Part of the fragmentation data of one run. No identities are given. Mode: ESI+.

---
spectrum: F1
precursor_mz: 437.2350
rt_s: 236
peakList:
  120.081: 11
  154.935: 8
  164.088: 7
  166.063: 6
  187.007: 7
  204.032: 11
  220.005: 7
  220.106: 7
  267.121: 9
  272.052: 12
  273.055: 8
  285.072: 11
  316.983: 7
  320.985: 8
  327.075: 8
  345.000: 7
  347.095: 7
  372.131: 11
  377.129: 9
  385.090: 7
  405.159: 8
  437.241: 100

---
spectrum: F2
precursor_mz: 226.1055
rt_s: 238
peakList:
  90.949: 14
  97.067: 11
  113.025: 19
  113.964: 33
  118.921: 12
  123.081: 14
  143.000: 13
  145.101: 11
  151.061: 13
  155.031: 11
  166.089: 15
  171.017: 12
  172.951: 18
  178.025: 11
  180.138: 13
  188.976: 13
  190.960: 14
  191.035: 11
  191.111: 17
  207.066: 10
  211.002: 12
  226.108: 100

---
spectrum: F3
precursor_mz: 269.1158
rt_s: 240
peakList:
  83.050: 9
  113.964: 7
  117.037: 6
  127.077: 8
  139.055: 13
  145.018: 10
  147.059: 7
  166.056: 11
  166.094: 7
  177.057: 6
  183.031: 7
  188.087: 7
  189.043: 7
  208.095: 16
  212.078: 7
  225.066: 13
  225.091: 15
  233.074: 8
  246.939: 7
  247.104: 18
  248.050: 7
  269.114: 100

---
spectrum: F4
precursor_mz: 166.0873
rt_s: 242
peakList:
  84.960: 46
  85.962: 14
  107.050: 11
  120.082: 100
  121.047: 10
  125.986: 9
  131.050: 8
  143.997: 7
  147.080: 4
  148.038: 5
  149.052: 8
  151.013: 6
  153.047: 10
  166.088: 41

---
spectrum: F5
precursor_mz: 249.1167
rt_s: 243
peakList:
  83.051: 9
  132.085: 3
  139.052: 9
  146.997: 8
  149.009: 4
  154.975: 9
  161.001: 8
  163.029: 6
  164.923: 9
  165.030: 8
  165.970: 6
  172.996: 8
  179.023: 12
  195.058: 9
  205.089: 7
  207.055: 10
  211.075: 8
  213.002: 9
  223.032: 8
  233.065: 6
  249.118: 100

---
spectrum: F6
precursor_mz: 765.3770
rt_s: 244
peakList:
  120.082: 29
  126.056: 13
  181.058: 18
  199.071: 21
  222.828: 13
  250.018: 17
  271.141: 14
  284.809: 15
  323.089: 15
  394.304: 19
  441.224: 15
  456.045: 18
  470.249: 15
  486.835: 17
  518.264: 14
  553.765: 15
  566.781: 20
  575.415: 14
  634.102: 14
  656.930: 14
  713.326: 17
  765.380: 100

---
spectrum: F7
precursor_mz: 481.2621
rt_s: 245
peakList:
  157.018: 10
  160.075: 10
  163.038: 12
  172.060: 9
  174.053: 10
  231.095: 15
  269.024: 10
  290.076: 10
  291.070: 10
  297.059: 9
  307.010: 9
  307.207: 10
  365.238: 10
  375.088: 11
  383.130: 14
  391.188: 9
  399.430: 11
  410.149: 9
  435.100: 13
  446.147: 10
  450.487: 9
  481.261: 100

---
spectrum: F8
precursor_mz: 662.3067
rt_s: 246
peakList:
  86.098: 46
  129.103: 50
  172.072: 21
  175.109: 56
  176.116: 28
  244.095: 25
  247.093: 24
  271.134: 19
  284.098: 20
  291.095: 19
  309.154: 20
  311.092: 20
  408.665: 22
  418.189: 32
  459.224: 30
  505.226: 58
  549.640: 25
  560.229: 34
  589.763: 25
  603.763: 57
  618.318: 33
  662.304: 100

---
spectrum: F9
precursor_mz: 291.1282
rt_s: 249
peakList:
  86.990: 11
  87.024: 10
  125.960: 12
  138.964: 12
  139.075: 9
  160.059: 12
  171.122: 12
  172.957: 8
  177.122: 11
  188.074: 12
  189.043: 19
  195.023: 9
  198.122: 13
  202.018: 11
  211.134: 12
  227.083: 10
  231.052: 9
  238.095: 13
  263.082: 10
  265.069: 8
  282.116: 13
  291.128: 100

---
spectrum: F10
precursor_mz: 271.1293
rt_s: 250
peakList:
  97.066: 10
  103.080: 11
  116.051: 10
  135.082: 9
  160.059: 12
  167.006: 12
  168.848: 10
  174.072: 10
  183.074: 9
  205.092: 18
  210.083: 10
  214.053: 10
  219.063: 10
  225.030: 10
  227.107: 21
  231.076: 12
  233.067: 23
  249.113: 10
  251.963: 10
  256.084: 10
  264.026: 15
  271.128: 100

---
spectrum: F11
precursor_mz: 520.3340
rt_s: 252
peakList:
  89.059: 36
  103.038: 17
  133.089: 45
  157.082: 19
  177.115: 32
  194.004: 21
  209.955: 12
  287.995: 15
  296.080: 12
  327.207: 19
  390.948: 18
  403.036: 12
  442.497: 12
  451.489: 13
  477.929: 15
  489.992: 12
  498.489: 37
  503.306: 100
  504.323: 29
  507.493: 36
  508.026: 15
  520.331: 54

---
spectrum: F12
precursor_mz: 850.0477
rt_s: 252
peakList:
  173.994: 4
  175.987: 7
  237.089: 4
  245.934: 4
  271.935: 4
  274.099: 4
  275.953: 5
  291.889: 4
  434.975: 4
  451.948: 3
  465.517: 5
  491.880: 4
  519.955: 4
  563.972: 7
  569.021: 4
  570.384: 4
  578.379: 3
  629.272: 4
  675.981: 10
  808.001: 100
  809.006: 12
  850.047: 21

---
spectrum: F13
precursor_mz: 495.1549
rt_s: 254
peakList:
  76.022: 10
  119.051: 6
  145.017: 11
  160.075: 19
  162.019: 14
  179.051: 23
  182.046: 7
  187.088: 7
  188.066: 35
  199.111: 6
  262.025: 7
  293.010: 6
  308.091: 100
  309.093: 13
  310.090: 7
  364.369: 6
  365.139: 6
  371.127: 8
  394.319: 6
  413.039: 6
  445.657: 7
  465.142: 7

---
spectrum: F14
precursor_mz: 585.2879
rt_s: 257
peakList:
  85.028: 7
  89.057: 8
  99.045: 9
  111.047: 9
  134.061: 7
  155.072: 13
  217.786: 7
  225.017: 6
  239.142: 6
  255.083: 8
  258.957: 6
  286.106: 6
  333.152: 8
  357.054: 6
  396.939: 7
  480.232: 9
  483.253: 6
  543.034: 9
  547.203: 7
  565.025: 8
  583.294: 29
  585.285: 100

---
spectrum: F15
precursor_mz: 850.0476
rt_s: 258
peakList:
  148.963: 5
  212.917: 7
  227.927: 6
  245.942: 6
  246.919: 8
  297.931: 6
  319.933: 8
  320.801: 5
  324.370: 5
  460.986: 7
  476.934: 6
  524.880: 5
  543.907: 6
  563.964: 13
  655.973: 5
  675.972: 12
  676.970: 5
  740.011: 5
  807.999: 100
  809.012: 15
  846.488: 5
  850.052: 17

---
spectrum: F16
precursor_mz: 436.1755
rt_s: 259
peakList:
  105.001: 45
  141.070: 19
  149.060: 46
  161.061: 100
  162.069: 21
  165.962: 23
  167.072: 27
  204.107: 39
  211.085: 26
  216.039: 30
  240.117: 21
  290.110: 57
  292.136: 23
  297.071: 20
  307.138: 100
  308.129: 27
  308.160: 20
  363.161: 20
  375.117: 23
  432.982: 21
  434.203: 22
  436.173: 65

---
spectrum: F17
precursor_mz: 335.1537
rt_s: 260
peakList:
  87.047: 2
  89.059: 6
  130.066: 2
  143.030: 3
  145.016: 4
  146.059: 2
  163.031: 2
  171.021: 6
  188.073: 2
  189.037: 7
  207.053: 3
  217.027: 4
  233.073: 4
  251.079: 4
  260.127: 2
  277.095: 5
  291.129: 10
  306.091: 5
  313.140: 7
  314.144: 3
  321.118: 3
  335.153: 100

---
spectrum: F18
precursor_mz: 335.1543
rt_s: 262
peakList:
  89.063: 5
  122.066: 4
  130.067: 4
  137.047: 3
  145.084: 3
  171.021: 3
  189.036: 15
  199.076: 3
  207.053: 4
  217.025: 6
  233.070: 3
  238.093: 8
  251.076: 4
  252.127: 4
  255.068: 32
  260.107: 3
  271.062: 3
  274.113: 3
  305.158: 4
  306.092: 5
  313.142: 5
  335.154: 100

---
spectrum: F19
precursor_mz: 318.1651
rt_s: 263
peakList:
  89.061: 4
  98.975: 3
  99.083: 2
  121.067: 3
  122.066: 4
  128.898: 2
  147.014: 2
  149.058: 3
  155.068: 3
  166.096: 3
  175.958: 3
  187.001: 2
  193.036: 6
  229.095: 3
  259.031: 3
  273.038: 3
  298.029: 2
  309.883: 2
  315.151: 2
  316.158: 15
  316.659: 11
  318.165: 100

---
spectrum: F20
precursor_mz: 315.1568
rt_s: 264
peakList:
  105.033: 4
  123.041: 3
  130.046: 3
  133.087: 5
  136.933: 4
  145.018: 5
  150.066: 3
  189.045: 7
  196.089: 6
  207.054: 15
  233.072: 5
  241.124: 3
  249.126: 5
  251.080: 8
  253.183: 3
  254.103: 3
  262.979: 3
  271.125: 4
  277.099: 4
  293.145: 12
  303.111: 3
  315.156: 100

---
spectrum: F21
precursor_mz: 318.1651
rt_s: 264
peakList:
  120.055: 4
  131.005: 8
  133.090: 7
  136.084: 7
  136.928: 4
  152.058: 4
  165.079: 4
  184.050: 9
  189.045: 7
  189.132: 4
  213.107: 4
  214.087: 5
  237.092: 4
  241.098: 4
  253.088: 6
  262.986: 5
  266.975: 4
  284.087: 4
  287.111: 5
  299.146: 6
  316.160: 11
  318.166: 100

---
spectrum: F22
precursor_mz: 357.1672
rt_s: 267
peakList:
  89.060: 5
  133.087: 3
  143.003: 2
  145.019: 3
  155.074: 4
  177.113: 2
  183.074: 4
  208.099: 3
  230.115: 3
  233.068: 2
  241.173: 2
  252.127: 5
  261.135: 3
  277.098: 2
  313.141: 3
  321.119: 3
  331.175: 2
  335.151: 5
  335.658: 3
  339.142: 3
  349.178: 5
  357.166: 100

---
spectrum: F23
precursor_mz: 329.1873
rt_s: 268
peakList:
  80.056: 5
  87.044: 5
  89.061: 100
  122.066: 7
  133.086: 43
  134.094: 8
  144.078: 39
  155.097: 9
  166.090: 35
  177.115: 13
  178.113: 6
  188.107: 45
  189.102: 6
  204.036: 5
  210.116: 8
  212.879: 5
  217.131: 5
  221.157: 9
  229.016: 5
  257.012: 5
  283.174: 7
  287.149: 5

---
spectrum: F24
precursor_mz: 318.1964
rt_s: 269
peakList:
  80.056: 32
  87.045: 10
  89.062: 100
  90.063: 9
  102.068: 29
  111.074: 15
  124.082: 44
  133.087: 73
  134.092: 4
  136.920: 5
  142.090: 7
  146.096: 5
  155.099: 21
  177.113: 27
  180.148: 3
  186.114: 4
  203.035: 4
  204.934: 3
  221.140: 6
  222.135: 4
  239.154: 4
  296.184: 3

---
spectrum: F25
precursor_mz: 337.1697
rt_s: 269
peakList:
  89.059: 9
  144.080: 5
  145.018: 2
  161.064: 2
  163.029: 5
  166.088: 5
  174.070: 2
  189.041: 6
  196.085: 3
  207.061: 3
  210.116: 4
  218.100: 2
  233.069: 5
  240.112: 4
  251.079: 3
  261.141: 3
  262.124: 2
  284.141: 3
  293.144: 6
  315.155: 7
  321.125: 2
  337.170: 100

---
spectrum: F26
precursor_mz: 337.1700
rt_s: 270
peakList:
  89.060: 13
  133.088: 11
  156.029: 7
  177.111: 8
  181.086: 7
  188.120: 9
  195.123: 9
  195.990: 8
  217.102: 8
  233.069: 28
  237.094: 12
  243.127: 8
  262.121: 9
  266.796: 8
  268.055: 8
  271.116: 8
  281.105: 15
  284.017: 9
  284.114: 8
  289.934: 7
  335.158: 17
  337.171: 100

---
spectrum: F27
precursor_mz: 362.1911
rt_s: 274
peakList:
  83.051: 1
  87.046: 1
  89.061: 7
  133.088: 4
  144.079: 3
  163.026: 1
  166.091: 3
  177.112: 2
  188.104: 1
  189.046: 1
  197.111: 1
  207.055: 1
  210.111: 1
  217.116: 1
  278.097: 1
  287.148: 1
  338.183: 1
  339.073: 1
  359.683: 6
  360.183: 7
  360.686: 1
  362.192: 100

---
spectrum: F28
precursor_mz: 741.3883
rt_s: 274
peakList:
  87.048: 1
  89.060: 3
  133.088: 6
  177.112: 2
  395.179: 1
  397.248: 1
  464.965: 1
  478.063: 1
  503.123: 1
  570.316: 1
  596.721: 1
  656.080: 1
  670.253: 1
  679.409: 8
  680.395: 2
  680.434: 1
  680.865: 1
  721.407: 2
  738.416: 1
  738.505: 1
  739.472: 1
  741.386: 100

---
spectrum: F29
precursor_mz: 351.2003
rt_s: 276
peakList:
  89.043: 32
  89.059: 100
  102.069: 14
  105.007: 19
  113.062: 17
  133.082: 15
  134.088: 13
  142.952: 12
  144.077: 32
  158.108: 16
  166.088: 19
  175.096: 12
  193.088: 16
  194.990: 11
  205.086: 17
  244.980: 13
  254.139: 20
  258.992: 16
  283.184: 19
  306.868: 18
  337.093: 11
  346.939: 13

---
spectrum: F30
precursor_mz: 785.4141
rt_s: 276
peakList:
  89.060: 1
  133.086: 1
  177.112: 1
  764.437: 2
  765.435: 1
  781.464: 3
  782.461: 2
  783.480: 1
  785.414: 100

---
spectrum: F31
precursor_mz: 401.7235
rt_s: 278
peakList:
  89.061: 100
  90.065: 14
  111.048: 16
  133.085: 43
  163.028: 10
  166.084: 9
  177.114: 23
  186.089: 9
  207.050: 12
  208.101: 17
  230.113: 14
  233.069: 13
  252.130: 21
  274.141: 22
  303.141: 9
  304.134: 12
  305.161: 12
  349.185: 9
  379.178: 16
  379.681: 13
  391.193: 26
  393.215: 84

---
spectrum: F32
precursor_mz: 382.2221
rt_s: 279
peakList:
  89.061: 100
  90.062: 7
  133.087: 77
  144.079: 20
  145.020: 10
  163.028: 8
  166.090: 45
  175.098: 9
  177.114: 18
  188.104: 50
  189.042: 12
  207.056: 7
  210.116: 22
  218.104: 8
  219.121: 13
  232.133: 14
  233.074: 7
  240.110: 9
  277.096: 12
  359.186: 9
  373.211: 26
  373.710: 7

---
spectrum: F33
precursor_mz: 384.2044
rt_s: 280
peakList:
  89.061: 12
  122.063: 1
  133.055: 1
  133.086: 7
  144.079: 6
  166.092: 6
  174.070: 1
  177.114: 2
  210.118: 1
  233.072: 2
  238.162: 1
  240.117: 1
  248.961: 1
  279.873: 1
  322.132: 1
  348.353: 2
  359.681: 1
  373.206: 2
  381.697: 11
  382.194: 6
  382.698: 1
  384.205: 100

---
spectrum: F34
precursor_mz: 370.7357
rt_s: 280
peakList:
  87.046: 5
  89.060: 100
  90.064: 6
  111.074: 7
  124.079: 7
  129.054: 6
  131.071: 5
  133.086: 57
  144.079: 22
  146.094: 5
  155.101: 14
  156.104: 5
  166.090: 18
  177.113: 20
  178.110: 5
  188.108: 6
  199.122: 21
  221.138: 19
  239.145: 7
  265.163: 12
  283.172: 10
  362.221: 12

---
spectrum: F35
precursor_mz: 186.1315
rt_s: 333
peakList:
  75.027: 16
  79.021: 6
  89.044: 9
  99.062: 4
  107.951: 5
  116.973: 4
  121.066: 4
  127.094: 44
  128.047: 4
  128.101: 5
  136.030: 4
  137.055: 9
  145.106: 20
  146.086: 4
  146.107: 15
  163.116: 100
  164.122: 4
  165.125: 4
  173.048: 5
  181.014: 8
  181.128: 20
  186.134: 16

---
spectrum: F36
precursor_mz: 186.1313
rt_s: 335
peakList:
  75.027: 12
  79.023: 6
  82.983: 6
  83.089: 9
  93.037: 6
  98.099: 6
  99.062: 17
  107.055: 12
  121.068: 7
  121.104: 7
  127.094: 27
  128.098: 6
  129.072: 7
  141.044: 9
  145.108: 38
  155.054: 7
  163.010: 6
  163.116: 100
  164.117: 17
  165.116: 7
  181.126: 47
  186.129: 14

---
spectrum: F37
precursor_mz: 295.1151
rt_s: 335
peakList:
  87.046: 8
  99.039: 7
  101.057: 7
  102.977: 5
  133.105: 5
  143.000: 7
  148.991: 7
  149.133: 7
  166.077: 8
  200.119: 9
  205.137: 5
  208.187: 6
  233.121: 7
  245.033: 8
  250.136: 7
  252.134: 5
  253.091: 5
  254.152: 8
  282.171: 7
  293.167: 6
  293.247: 7
  295.113: 100

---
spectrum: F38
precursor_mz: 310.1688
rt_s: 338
peakList:
  108.013: 10
  138.023: 100
  147.122: 11
  150.971: 9
  171.019: 11
  172.006: 9
  175.036: 9
  181.000: 9
  192.077: 9
  194.065: 9
  198.044: 60
  201.060: 14
  209.033: 12
  210.089: 13
  224.120: 11
  242.104: 11
  253.120: 10
  270.132: 9
  281.133: 9
  290.969: 10
  308.218: 9
  310.170: 48

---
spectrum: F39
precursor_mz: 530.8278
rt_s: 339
peakList:
  89.060: 60
  126.023: 51
  146.107: 26
  155.101: 35
  187.147: 40
  201.164: 32
  208.063: 39
  213.166: 29
  233.072: 25
  337.258: 92
  462.268: 89
  463.264: 41
  464.278: 47
  465.291: 47
  478.250: 27
  480.278: 100
  481.284: 28
  482.268: 31
  498.280: 62
  500.206: 25
  516.287: 36
  519.225: 43

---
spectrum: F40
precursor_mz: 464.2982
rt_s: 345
peakList:
  126.022: 23
  157.100: 22
  160.118: 17
  161.128: 16
  195.116: 24
  209.130: 19
  213.162: 16
  223.150: 17
  243.176: 16
  293.223: 18
  328.195: 21
  335.235: 87
  337.252: 61
  410.276: 39
  412.283: 37
  428.280: 74
  430.299: 24
  443.217: 16
  446.296: 100
  447.302: 19
  462.267: 79
  464.303: 23

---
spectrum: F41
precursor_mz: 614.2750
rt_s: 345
peakList:
  89.060: 88
  177.115: 32
  189.045: 24
  299.129: 18
  319.241: 20
  355.258: 23
  462.292: 23
  498.283: 31
  507.299: 20
  518.221: 19
  518.261: 16
  535.797: 20
  536.235: 40
  552.224: 22
  554.248: 100
  555.268: 17
  570.216: 40
  576.226: 33
  597.289: 18
  605.903: 18
  612.193: 51
  612.589: 18

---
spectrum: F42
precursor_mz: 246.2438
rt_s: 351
peakList:
  86.061: 2
  103.058: 2
  106.084: 4
  107.087: 3
  111.044: 2
  113.063: 2
  130.995: 2
  139.018: 2
  140.117: 3
  147.036: 2
  169.090: 3
  171.042: 3
  182.979: 2
  196.899: 2
  199.035: 2
  200.165: 2
  202.216: 2
  203.116: 2
  205.964: 2
  208.113: 2
  228.230: 10
  246.242: 100

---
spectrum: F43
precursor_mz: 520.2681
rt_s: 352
peakList:
  92.057: 7
  133.088: 8
  148.005: 82
  150.966: 6
  158.113: 5
  160.119: 9
  213.170: 6
  337.248: 6
  355.270: 6
  415.217: 6
  451.242: 7
  463.269: 10
  470.305: 7
  481.287: 16
  482.285: 9
  483.275: 6
  488.323: 6
  497.240: 12
  502.253: 10
  507.506: 8
  518.226: 11
  520.268: 100

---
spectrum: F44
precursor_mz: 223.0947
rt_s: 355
peakList:
  79.055: 3
  93.072: 3
  97.997: 1
  104.986: 1
  107.085: 1
  120.998: 3
  123.114: 2
  127.112: 2
  133.100: 1
  139.005: 1
  159.972: 3
  164.114: 1
  164.989: 4
  165.051: 2
  181.073: 2
  182.997: 5
  200.975: 2
  201.008: 7
  205.036: 2
  219.019: 16
  221.018: 2
  223.095: 100

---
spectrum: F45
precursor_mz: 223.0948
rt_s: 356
peakList:
  83.049: 1
  90.952: 1
  128.992: 1
  139.006: 1
  143.977: 1
  157.936: 1
  161.102: 1
  162.922: 1
  164.107: 1
  164.986: 5
  165.128: 1
  166.086: 1
  182.998: 10
  187.044: 1
  201.008: 16
  202.017: 1
  205.169: 1
  207.175: 1
  209.017: 1
  219.017: 15
  219.096: 1
  223.095: 100

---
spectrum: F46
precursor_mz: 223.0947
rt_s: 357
peakList:
  93.089: 2
  115.053: 2
  128.988: 2
  139.010: 3
  141.923: 2
  142.002: 2
  155.973: 2
  164.984: 5
  181.125: 2
  182.956: 2
  182.996: 4
  186.990: 2
  188.117: 2
  190.999: 4
  193.023: 3
  198.118: 3
  201.006: 12
  204.184: 2
  209.009: 2
  219.017: 27
  220.040: 2
  223.095: 100

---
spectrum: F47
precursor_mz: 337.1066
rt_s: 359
peakList:
  107.087: 11
  113.132: 12
  130.067: 11
  149.121: 10
  162.112: 15
  199.150: 11
  201.115: 17
  205.959: 12
  217.157: 10
  223.086: 13
  225.031: 11
  226.978: 15
  229.095: 11
  237.128: 12
  257.069: 10
  292.222: 10
  314.205: 10
  318.098: 9
  319.204: 11
  322.191: 15
  335.188: 9
  337.107: 100

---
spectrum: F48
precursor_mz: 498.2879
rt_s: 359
peakList:
  99.988: 30
  106.052: 31
  145.101: 48
  189.129: 25
  199.146: 31
  213.167: 55
  214.168: 27
  227.142: 26
  309.250: 36
  319.245: 46
  337.254: 100
  338.254: 48
  355.264: 39
  380.292: 26
  442.291: 53
  443.297: 31
  444.306: 37
  460.312: 51
  462.263: 55
  478.323: 38
  480.286: 85
  498.283: 74

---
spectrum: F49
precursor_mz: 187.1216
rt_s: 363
peakList:
  96.089: 9
  97.989: 7
  109.096: 12
  112.047: 9
  113.961: 7
  117.965: 8
  127.074: 7
  129.066: 20
  137.059: 7
  138.023: 18
  142.018: 7
  144.991: 8
  160.109: 7
  163.010: 8
  163.113: 43
  163.919: 13
  163.941: 11
  165.074: 18
  166.035: 7
  173.077: 8
  181.130: 24
  187.123: 100

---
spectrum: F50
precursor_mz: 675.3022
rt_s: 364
peakList:
  89.061: 19
  104.105: 18
  125.034: 17
  131.076: 16
  133.091: 19
  194.968: 16
  204.967: 17
  209.116: 19
  282.952: 16
  296.157: 18
  297.129: 28
  404.161: 17
  419.935: 18
  506.224: 100
  507.091: 17
  507.236: 58
  533.507: 21
  555.104: 16
  561.242: 33
  615.998: 22
  656.016: 32
  660.123: 16

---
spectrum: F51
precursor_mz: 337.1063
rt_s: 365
peakList:
  93.072: 13
  141.020: 12
  147.078: 11
  165.125: 10
  176.009: 11
  179.105: 12
  184.889: 10
  204.150: 13
  210.145: 10
  237.070: 12
  247.054: 10
  247.112: 10
  259.066: 14
  261.033: 10
  266.994: 12
  290.891: 15
  306.136: 14
  316.141: 12
  317.673: 17
  321.379: 11
  335.170: 21
  337.104: 100

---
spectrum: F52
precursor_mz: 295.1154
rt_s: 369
peakList:
  81.072: 9
  83.086: 9
  113.965: 11
  114.052: 9
  123.042: 12
  129.093: 10
  149.128: 17
  164.006: 15
  173.134: 14
  176.055: 11
  191.132: 14
  207.064: 9
  214.101: 12
  217.034: 12
  224.125: 17
  230.085: 9
  241.115: 10
  262.144: 20
  273.133: 9
  293.110: 10
  293.175: 19
  295.117: 100

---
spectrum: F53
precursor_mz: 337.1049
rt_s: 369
peakList:
  141.067: 8
  149.134: 9
  151.996: 8
  154.998: 9
  163.076: 14
  167.018: 7
  203.052: 9
  208.254: 7
  209.033: 13
  244.974: 7
  249.109: 7
  258.115: 7
  260.113: 13
  265.146: 11
  270.190: 8
  275.113: 10
  280.088: 7
  319.155: 10
  319.237: 10
  331.230: 9
  335.033: 7
  337.105: 100

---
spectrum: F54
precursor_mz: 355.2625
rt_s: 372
peakList:
  119.090: 75
  127.115: 54
  131.085: 65
  147.116: 100
  159.120: 72
  161.143: 87
  171.120: 63
  173.130: 60
  199.153: 70
  213.163: 62
  225.160: 51
  247.167: 92
  249.131: 63
  254.196: 54
  285.189: 67
  291.206: 60
  295.225: 57
  313.221: 52
  319.248: 81
  337.254: 100
  347.119: 71
  353.234: 73

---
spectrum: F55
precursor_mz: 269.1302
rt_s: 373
peakList:
  99.985: 12
  107.086: 13
  158.099: 12
  170.092: 13
  179.085: 10
  181.094: 19
  192.075: 17
  195.068: 16
  198.997: 12
  204.046: 10
  209.115: 18
  210.084: 17
  211.125: 12
  224.109: 19
  225.104: 12
  225.121: 13
  226.111: 22
  228.119: 12
  237.081: 15
  237.103: 12
  241.141: 12
  269.130: 100

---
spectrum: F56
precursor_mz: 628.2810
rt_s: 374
peakList:
  365.207: 4
  440.305: 4
  492.742: 4
  502.230: 28
  503.224: 5
  520.240: 21
  521.245: 10
  522.238: 8
  528.735: 7
  536.231: 4
  537.393: 4
  538.249: 79
  538.631: 4
  538.748: 9
  539.253: 28
  540.255: 10
  541.254: 4
  556.260: 100
  557.268: 26
  558.262: 10
  625.047: 8
  628.287: 5

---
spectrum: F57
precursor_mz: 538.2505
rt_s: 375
peakList:
  204.971: 3
  222.147: 2
  329.258: 3
  339.196: 2
  341.243: 4
  355.263: 2
  447.244: 4
  448.179: 3
  460.200: 2
  464.783: 2
  484.223: 2
  502.229: 41
  503.237: 9
  504.220: 2
  504.263: 4
  505.225: 2
  520.240: 23
  521.245: 6
  522.282: 3
  524.242: 3
  536.237: 5
  538.251: 100

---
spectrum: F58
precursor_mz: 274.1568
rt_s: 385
peakList:
  124.001: 54
  124.988: 44
  131.090: 63
  155.145: 40
  158.112: 42
  159.117: 67
  161.132: 45
  163.075: 61
  181.046: 40
  187.090: 39
  191.104: 54
  193.124: 49
  193.162: 42
  196.140: 85
  209.998: 38
  215.112: 42
  217.145: 39
  241.015: 39
  255.165: 52
  255.207: 39
  263.121: 100
  264.128: 63

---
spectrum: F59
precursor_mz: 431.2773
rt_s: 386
peakList:
  123.082: 11
  133.067: 12
  174.944: 13
  185.136: 11
  255.232: 10
  261.101: 14
  271.207: 10
  280.159: 9
  301.076: 8
  321.154: 10
  333.136: 8
  360.186: 9
  366.058: 9
  391.098: 10
  394.009: 10
  395.152: 11
  396.228: 11
  405.222: 9
  415.186: 12
  415.311: 13
  429.238: 10
  431.275: 100

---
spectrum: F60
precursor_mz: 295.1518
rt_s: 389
peakList:
  80.950: 8
  95.085: 6
  109.101: 8
  130.063: 10
  168.870: 8
  175.160: 7
  181.175: 6
  189.107: 11
  189.131: 6
  195.139: 11
  229.107: 6
  235.177: 7
  243.021: 7
  247.126: 8
  251.125: 12
  257.068: 8
  261.067: 9
  263.242: 8
  265.249: 6
  275.113: 6
  293.145: 7
  295.153: 100

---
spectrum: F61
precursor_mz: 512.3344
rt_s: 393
peakList:
  104.107: 51
  115.058: 9
  126.024: 15
  139.113: 7
  161.128: 8
  166.066: 12
  184.074: 54
  194.050: 10
  211.149: 11
  291.834: 8
  319.166: 7
  335.122: 7
  391.011: 7
  400.973: 8
  412.064: 8
  450.129: 9
  478.162: 7
  479.272: 7
  488.019: 10
  494.338: 9
  509.310: 7
  512.331: 100

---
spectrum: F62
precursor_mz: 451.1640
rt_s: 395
peakList:
  117.016: 4
  147.022: 12
  155.068: 5
  165.029: 10
  175.017: 17
  219.036: 4
  231.080: 4
  252.939: 4
  271.213: 5
  275.067: 7
  313.122: 6
  321.033: 5
  331.133: 27
  332.134: 7
  377.095: 14
  380.712: 5
  387.190: 14
  395.103: 15
  420.115: 4
  433.158: 15
  434.155: 7
  451.165: 100

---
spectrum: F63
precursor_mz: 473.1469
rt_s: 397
peakList:
  159.068: 8
  160.123: 10
  209.166: 8
  210.973: 6
  214.936: 9
  251.097: 7
  340.042: 7
  363.043: 7
  373.376: 9
  386.914: 6
  395.074: 7
  409.177: 36
  410.177: 10
  429.334: 7
  431.263: 8
  437.312: 17
  453.323: 9
  455.314: 9
  457.350: 7
  471.140: 13
  471.304: 9
  473.148: 100

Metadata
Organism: Mus musculus
Mass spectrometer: maXis 4G
Preparation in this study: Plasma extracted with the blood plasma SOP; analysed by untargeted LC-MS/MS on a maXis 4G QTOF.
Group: specific-pathogen-free mouse
Title: Nobel twin study blood plasma
Tags: blood, serum, twins, NAFLD, Cirrhosis
